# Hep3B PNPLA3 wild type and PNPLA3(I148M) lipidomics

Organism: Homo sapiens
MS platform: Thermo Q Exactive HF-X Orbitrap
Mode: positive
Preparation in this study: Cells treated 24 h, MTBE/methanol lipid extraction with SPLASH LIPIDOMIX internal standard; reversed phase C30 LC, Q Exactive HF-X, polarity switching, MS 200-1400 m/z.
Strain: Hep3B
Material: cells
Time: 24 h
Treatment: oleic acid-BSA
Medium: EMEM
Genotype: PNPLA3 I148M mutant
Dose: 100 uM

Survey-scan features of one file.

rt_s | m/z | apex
813 | 713.6554 | 7.5e5
813 | 1171.9456 | 7.0e5
813 | 567.4982 | 6.3e5
813 | 762.5276 | 6.3e5
813 | 1080.7398 | 4.9e6
813 | 706.5379 | 2.7e6
813 | 1102.7221 | 8.3e5
813 | 846.5995 | 6.6e5
814 | 688.5508 | 1.7e6
814 | 1205.9868 | 1.2e6
814 | 438.3785 | 8.3e5
814 | 672.5252 | 8.2e5
814 | 1097.7676 | 7.2e5
815 | 820.5835 | 8.2e6
815 | 639.4954 | 7.2e6
815 | 655.4693 | 2.5e6
815 | 863.6339 | 1.9e6
815 | 740.5563 | 8.9e5
815 | 658.5955 | 6.3e5
816 | 1232.0020 | 2.2e6
816 | 617.5127 | 1.8e6
816 | 361.2734 | 1.5e6
816 | 676.5266 | 1.3e6
816 | 860.6135 | 1.0e6
816 | 822.6348 | 6.3e5
817 | 644.4936 | 1.0e6
817 | 287.2366 | 7.9e5
817 | 818.5674 | 6.0e5
818 | 617.5493 | 1.4e6
818 | 780.5513 | 1.1e6
818 | 768.3365 | 8.6e5
818 | 1390.0929 | 7.4e5
818 | 934.6372 | 7.1e5
818 | 799.6605 | 6.9e5
818 | 876.6215 | 6.1e5
819 | 681.4847 | 7.1e6
819 | 797.6537 | 4.5e6
819 | 1258.0175 | 2.9e6
819 | 524.5397 | 2.6e6
819 | 537.5350 | 1.4e6
